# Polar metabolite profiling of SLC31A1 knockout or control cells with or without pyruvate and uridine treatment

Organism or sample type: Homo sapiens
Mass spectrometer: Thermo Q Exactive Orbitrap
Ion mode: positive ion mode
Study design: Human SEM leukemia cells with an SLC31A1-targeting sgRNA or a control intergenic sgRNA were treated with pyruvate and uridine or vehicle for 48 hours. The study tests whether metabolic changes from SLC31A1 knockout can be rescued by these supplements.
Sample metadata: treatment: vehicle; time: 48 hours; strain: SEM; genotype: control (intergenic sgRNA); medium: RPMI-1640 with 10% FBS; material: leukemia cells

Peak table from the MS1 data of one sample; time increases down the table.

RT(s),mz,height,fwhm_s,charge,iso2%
386,364.988,1.4e5,31,-,-
386,413.993,5.6e4,18,-,-
388,188.128,1.3e5,27,-,-
388,398.975,5.9e4,16,-,-
388,163.133,3.8e4,49,-,-
388,217.071,2.4e4,13,-,-
389,90.091,2.6e5,15,-,-
389,204.134,4.5e4,16,-,-
389,236.149,3.5e4,16,-,-
389,117.085,3.5e4,31,-,-
391,102.059,7.4e4,12,-,-
391,417.003,6.9e4,33,-,-
391,460.977,3.8e4,33,-,-
391,286.104,3.6e4,12,-,-
392,869.938,7.6e4,25,-,-
392,247.129,6.8e4,19,-,-
392,173.165,4.3e4,22,-,-
392,502.004,3.7e4,31,-,-
394,351.009,2.5e5,44,-,-
394,161.165,2.2e5,22,-,-
394,80.049,2.5e4,12,-,-
395,175.110,4.5e4,28,-,-
397,120.080,1.4e5,39,-,-
397,120.061,8.3e4,10,-,-
397,150.076,7.0e4,30,-,-
397,549.014,3.0e4,7,-,-
398,420.955,1.1e5,58,-,-
398,602.000,8.0e4,21,-,-
398,516.979,3.5e4,25,-,-
400,459.974,1.3e5,43,-,-
400,146.062,1.2e5,13,-,-
401,148.097,1.3e5,22,-,-
401,120.061,1.3e5,19,-,-
401,130.086,1.2e5,27,-,-
401,90.547,5.8e4,19,-,-
401,128.051,5.3e4,12,-,-
401,145.066,4.1e4,12,-,-
401,295.210,3.4e4,27,-,-
401,198.055,2.6e4,22,-,-
403,434.934,2.8e5,61,1,-
403,202.119,2.7e5,39,-,-
403,513.085,1.1e5,22,-,-
403,501.002,1.0e5,50,-,-
403,557.991,7.7e4,16,-,-
403,224.088,5.8e4,36,-,-
403,524.023,4.7e4,12,-,-
403,115.123,4.5e4,31,-,-
403,912.005,4.5e4,19,-,-
403,140.002,4.0e4,13,-,-
403,455.032,3.3e4,15,-,-
403,182.045,3.2e4,15,-,-
403,185.111,3.0e4,13,-,-
403,302.051,2.8e4,10,-,-
403,178.107,2.8e4,13,-,-
403,603.002,2.7e4,12,-,-
403,116.107,2.7e4,16,-,-
403,251.047,2.7e4,13,-,-
403,475.952,2.6e4,19,-,-
404,129.102,2.8e5,128,-,-
404,206.077,2.3e5,34,-,-
404,247.109,1.9e5,10,-,-
404,166.097,1.6e5,25,-,-
404,181.028,1.3e5,34,-,-
404,263.069,9.8e4,12,-,-
404,157.134,9.8e4,22,-,-
404,224.039,9.5e4,15,-,-
404,183.061,8.5e4,37,-,-
404,167.048,7.2e4,34,-,-
404,830.902,5.9e4,59,-,-
404,546.007,4.4e4,9,-,-
404,246.113,4.3e4,7,-,-
406,103.039,2.5e5,28,-,-
406,222.055,6.6e4,30,-,-
406,349.140,6.6e4,9,-,-
406,227.103,5.7e4,18,-,-
406,337.104,4.6e4,13,-,-
406,315.174,3.5e4,39,-,-
407,219.098,3.6e5,18,-,-
407,120.062,1.7e5,19,-,-
407,287.087,1.6e5,21,-,-
407,124.024,6.2e4,30,-,-
407,294.118,5.6e4,18,-,-
409,124.063,2.4e5,18,-,-
409,248.094,2.1e5,9,-,-
409,367.004,1.8e5,10,-,-
409,436.141,1.7e5,18,-,-
409,195.077,1.7e5,24,-,-
409,310.112,1.2e5,13,-,-
409,120.069,1.1e5,16,-,-
409,227.066,1.0e5,19,-,-
409,454.054,8.8e4,15,-,-
409,258.108,8.5e4,22,-,-
409,121.063,7.8e4,24,-,-
409,271.092,7.0e4,16,-,-
409,236.094,6.1e4,6,-,-
409,371.191,5.2e4,7,-,-
409,350.124,5.0e4,6,-,-
409,601.333,4.9e4,9,-,-
409,120.031,4.8e4,19,-,-
410,191.103,2.7e5,24,-,-
410,182.048,2.1e5,15,-,-
410,317.086,1.7e5,16,-,-
410,258.072,1.1e5,19,-,-
410,276.107,1.1e5,16,-,-
410,158.045,9.7e4,22,-,-
410,304.102,7.9e4,21,-,-
410,559.995,7.8e4,18,-,-
410,413.082,7.5e4,19,-,-
410,293.086,7.4e4,15,-,-
410,188.055,6.9e4,67,-,-
410,228.098,6.4e4,15,-,-
410,299.075,6.3e4,16,-,-
410,198.076,6.3e4,7,-,-
410,347.107,5.2e4,16,-,-
411,190.107,2.9e5,61,-,-
411,358.123,2.3e5,24,1,-
411,194.048,2.1e5,12,-,-
411,183.076,1.8e5,24,-,-
411,188.092,1.7e5,24,-,-
411,233.065,1.4e5,28,-,-
411,305.097,1.3e5,22,-,-
411,852.881,1.3e5,16,-,-
411,156.066,1.2e5,118,-,-
411,306.118,1.1e5,19,-,-
411,385.086,1.0e5,27,-,-
411,440.942,9.7e4,21,-,-
411,326.107,8.2e4,18,-,-
411,164.092,8.1e4,15,-,-
411,361.075,7.9e4,16,-,-
411,199.071,7.8e4,18,-,-
411,214.032,7.5e4,22,-,-
411,266.104,6.9e4,7,-,-
411,120.100,6.7e4,21,-,-
411,379.086,6.2e4,15,-,-
411,371.053,6.0e4,21,-,-
411,287.076,5.8e4,12,-,-
411,246.097,5.7e4,12,-,-
411,479.186,5.5e4,16,-,-
411,267.108,4.6e4,10,-,-
411,208.064,4.5e4,6,-,-
411,396.112,4.5e4,9,-,-
411,216.098,4.2e4,9,-,-
413,320.077,3.4e5,10,1,-
413,282.083,2.4e5,22,-,-
413,345.080,1.8e5,84,-,-
413,277.102,1.7e5,25,-,-
413,187.108,1.6e5,16,-,-
413,217.118,1.6e5,24,-,-
413,433.107,1.5e5,22,-,-
413,401.069,1.4e5,22,-,-
413,277.055,1.3e5,24,-,-
413,272.076,1.2e5,31,-,-
413,205.118,1.1e5,22,-,-
413,85.028,1.0e5,60,-,-
413,408.112,9.5e4,19,-,-
413,315.118,9.0e4,40,-,-
413,205.082,8.7e4,16,-,-
413,319.081,8.6e4,9,-,-
413,272.087,7.7e4,21,-,-
413,341.097,6.7e4,31,-,-
413,212.055,6.4e4,7,-,-
413,328.063,6.3e4,10,-,-
413,261.088,6.1e4,13,-,-
413,297.107,5.3e4,19,-,-
413,332.097,5.3e4,10,-,-
413,347.057,4.9e4,7,-,-
413,412.144,4.8e4,6,-,-
413,209.077,4.7e4,27,-,-
413,258.097,4.6e4,13,-,-
413,398.128,4.3e4,10,-,-
413,459.070,3.9e4,7,-,-
413,335.108,3.9e4,7,-,-
414,387.102,3.4e5,22,-,-
414,463.088,1.8e5,22,-,-
414,306.081,1.8e5,19,-,-
414,274.080,1.4e5,16,-,-
414,123.097,1.3e5,10,-,-
414,259.092,1.2e5,21,-,-
414,361.123,1.2e5,16,-,-
414,386.118,1.1e5,18,-,-
414,424.107,1.0e5,21,-,-
414,431.092,8.3e4,19,-,-
414,441.062,7.5e4,16,-,-
414,313.102,6.7e4,25,-,-
414,510.144,6.2e4,18,-,-
414,215.103,6.2e4,22,-,-
414,333.081,5.6e4,15,-,-
414,342.059,5.3e4,6,-,-
414,538.140,5.0e4,13,-,-
416,88.112,3.0e5,22,-,-
416,155.010,7.7e4,9,-,-
416,538.005,7.5e4,21,-,-
416,317.097,6.5e4,18,-,-
416,487.107,6.3e4,16,-,-
416,413.140,5.7e4,18,-,-
416,240.087,4.5e4,15,-,-
416,178.035,3.9e4,7,-,-
417,160.133,2.5e5,18,-,-
417,325.063,1.4e5,18,-,-
417,403.085,1.4e5,18,-,-
417,389.123,1.4e5,19,-,-
417,327.070,1.0e5,27,-,-
417,329.047,8.2e4,57,-,-
417,329.086,8.0e4,28,-,-
417,380.154,7.6e4,19,-,-
417,386.168,7.1e4,24,-,-
417,288.071,7.0e4,19,-,-
417,424.144,6.8e4,12,-,-
417,462.091,5.9e4,19,-,-
417,434.127,5.4e4,12,-,-
417,431.077,5.2e4,16,-,-
417,335.097,4.4e4,10,-,-
419,116.065,3.2e5,19,-,-
419,116.077,1.5e5,19,-,-
419,116.082,1.1e5,7,-,-
419,266.087,7.7e4,27,-,-
419,331.113,7.6e4,97,-,-
419,116.060,6.6e4,18,-,-
419,432.148,5.9e4,9,-,-
419,259.081,5.5e4,21,-,-
419,311.037,5.1e4,22,-,-
419,512.161,5.0e4,7,-,-
419,302.097,4.8e4,12,-,-
419,140.034,4.3e4,22,-,-
420,261.144,1.5e5,19,-,-
420,116.062,1.1e5,6,-,-
420,179.082,8.8e4,36,-,-
420,289.102,6.9e4,21,-,-
420,388.105,6.4e4,22,-,-
420,204.044,6.4e4,24,-,-
420,316.101,6.0e4,27,-,-
420,101.060,5.2e4,45,-,-
420,452.321,5.2e4,52,-,-
420,172.024,3.7e4,15,-,-
422,156.102,3.8e5,18,-,-
422,297.069,2.2e5,22,-,-
422,154.050,1.6e5,27,-,-
422,490.155,1.2e5,12,-,-
422,485.070,1.1e5,24,-,-
422,149.044,7.9e4,21,-,-
422,417.064,7.8e4,24,-,-
422,480.114,7.7e4,13,-,-
422,136.039,7.6e4,27,-,-
422,323.079,7.1e4,15,-,-
422,444.378,7.1e4,52,-,-
422,582.145,6.2e4,12,-,-
422,420.149,6.1e4,7,-,-
422,367.061,4.5e4,10,-,-
423,157.097,3.8e5,18,-,-
423,219.019,9.3e4,12,-,-
423,116.056,8.6e4,9,-,-
423,262.965,4.6e4,15,-,-
425,167.154,3.0e5,154,-,-
425,222.116,1.8e5,45,-,-
425,155.034,1.1e5,33,-,-
425,279.058,7.2e4,55,-,-
425,179.034,7.0e4,25,-,-
425,556.113,6.9e4,13,-,-
425,349.038,6.5e4,12,-,-
425,482.112,5.3e4,10,-,-
425,124.089,4.6e4,12,-,-
426,261.060,2.8e5,36,-,-
426,289.072,1.9e5,24,-,-
426,158.092,1.3e5,15,-,-
426,173.044,1.1e5,24,-,-
426,230.140,1.1e5,125,-,-
426,533.131,1.1e5,18,-,-
426,113.023,1.1e5,27,-,-
426,442.098,1.0e5,21,-,-
426,244.093,9.4e4,24,-,-
426,170.118,8.2e4,57,-,-
426,648.190,8.1e4,13,-,-
426,181.050,7.1e4,24,-,-
426,121.087,7.1e4,15,-,-
426,140.126,7.0e4,69,-,-
426,652.185,6.7e4,19,-,-
426,170.045,5.5e4,7,-,-
426,207.124,4.8e4,55,-,-
426,171.186,4.7e4,12,-,-
426,571.085,4.3e4,10,-,-
428,183.029,2.1e5,24,-,-
428,391.123,1.1e5,25,-,-
428,462.160,1.1e5,24,-,-
428,291.082,8.0e4,42,-,-
428,274.274,7.8e4,6,-,-
428,703.006,7.5e4,21,-,-
428,146.118,6.3e4,13,-,-
428,344.057,5.2e4,18,-,-
428,188.128,4.6e4,12,-,-
428,194.102,4.4e4,15,-,-
428,358.367,4.3e4,12,-,-
428,478.154,4.1e4,21,-,-
429,241.155,3.9e5,21,1,-
429,116.038,2.8e5,15,-,-
429,367.048,2.6e5,36,-,-
429,209.044,2.2e5,30,-,-
429,555.110,2.2e5,21,-,-
429,389.030,1.4e5,25,-,-
429,182.165,1.2e5,64,-,-
429,185.044,1.2e5,24,-,-
429,165.113,1.1e5,114,-,-
429,130.061,6.1e4,43,-,-
429,515.120,5.8e4,13,-,-
431,141.018,1.8e5,24,-,-
431,326.084,7.9e4,31,-,-
431,262.962,7.2e4,15,-,-
431,294.054,6.1e4,54,-,-
431,160.097,5.4e4,36,-,-
431,136.022,4.7e4,42,-,-
432,308.133,3.6e5,40,1,-
432,499.067,1.0e5,24,-,-
432,399.069,9.5e4,15,-,-
432,554.113,8.3e4,18,-,-
432,71.013,6.4e4,9,-,-
432,491.167,6.0e4,13,-,-
434,279.071,1.9e5,63,-,-
434,271.062,7.1e4,16,-,-
434,496.147,5.8e4,12,-,-
434,333.080,4.9e4,24,-,-
435,286.061,1.5e5,22,-,-
435,428.092,1.0e5,27,-,-
435,721.501,8.3e4,81,-,-
435,233.135,6.9e4,15,-,-
435,194.113,6.9e4,15,-,-
435,366.052,6.5e4,33,-,-
435,223.108,5.8e4,10,-,-
435,349.086,5.8e4,21,-,-
435,91.054,5.7e4,10,-,-
437,156.075,4.0e5,13,-,-
437,119.049,3.6e5,13,-,-
437,147.044,3.4e5,13,-,-
437,319.063,3.1e5,45,-,-
437,347.096,3.0e5,76,-,-
437,189.123,1.8e5,16,-,-
437,144.096,1.6e5,13,-,-
437,333.128,1.3e5,57,-,-
437,118.065,1.1e5,16,-,-
437,318.117,8.0e4,70,-,-
437,137.060,6.4e4,13,-,-
437,235.101,5.9e4,57,-,-
437,466.154,5.7e4,37,-,-
437,227.184,5.6e4,52,-,-
437,87.044,4.4e4,12,-,-
437,139.039,4.3e4,31,-,-
437,110.060,4.0e4,18,-,-
438,190.035,3.5e5,70,-,-
438,187.071,3.1e5,30,-,-
438,130.159,2.1e5,116,-,-
438,301.031,1.1e5,31,-,-
438,169.061,8.7e4,46,-,-
438,787.160,7.9e4,9,-,-
438,380.090,7.5e4,97,-,-
438,144.029,7.5e4,72,-,-
438,307.040,6.4e4,21,-,-
438,228.058,6.1e4,22,-,-
438,412.144,6.0e4,25,-,-
438,129.092,5.9e4,16,-,-
438,131.082,5.0e4,22,-,-
438,303.118,4.7e4,24,-,-
438,240.050,4.3e4,6,-,-
438,214.180,4.2e4,29,-,-
440,124.087,3.6e5,219,-,-
440,128.071,3.4e5,18,-,-
440,150.076,3.2e5,25,-,-
440,230.066,1.8e5,78,-,-
440,172.116,6.8e4,110,-,-
440,211.071,4.8e4,29,-,-
441,178.134,3.3e5,37,-,-
441,201.051,1.6e5,21,-,-
441,198.149,5.4e4,15,-,-
441,198.076,5.3e4,18,-,-
441,166.086,4.9e4,14,-,-
443,786.158,1.6e5,15,-,-
443,327.102,1.5e5,48,-,-
443,153.066,1.2e5,27,-,-
443,344.058,5.2e4,29,-,-
444,229.154,9.5e4,20,-,-
444,120.062,5.6e4,16,-,-
446,234.077,1.1e5,54,-,-
446,170.081,4.7e4,22,-,-
446,295.210,4.2e4,21,-,-
447,302.086,1.2e5,67,-,-
447,379.086,9.1e4,43,-,-
447,286.054,7.4e4,26,-,-
447,120.061,6.4e4,42,-,-
447,229.199,6.4e4,51,-,-
447,218.085,5.1e4,15,-,-
447,136.112,3.7e4,14,-,-
449,318.080,7.7e4,99,-,-
449,401.068,6.4e4,42,-,-
449,346.112,5.3e4,35,-,-
449,224.039,4.8e4,20,-,-
449,261.144,4.4e4,17,-,-
449,273.108,4.1e4,11,-,-
449,227.212,4.0e4,9,-,-
450,89.034,1.5e5,15,-,-
450,233.113,1.3e5,27,-,-
450,261.108,8.3e4,76,-,-
450,177.160,7.6e4,63,-,-
450,143.154,7.5e4,66,-,-
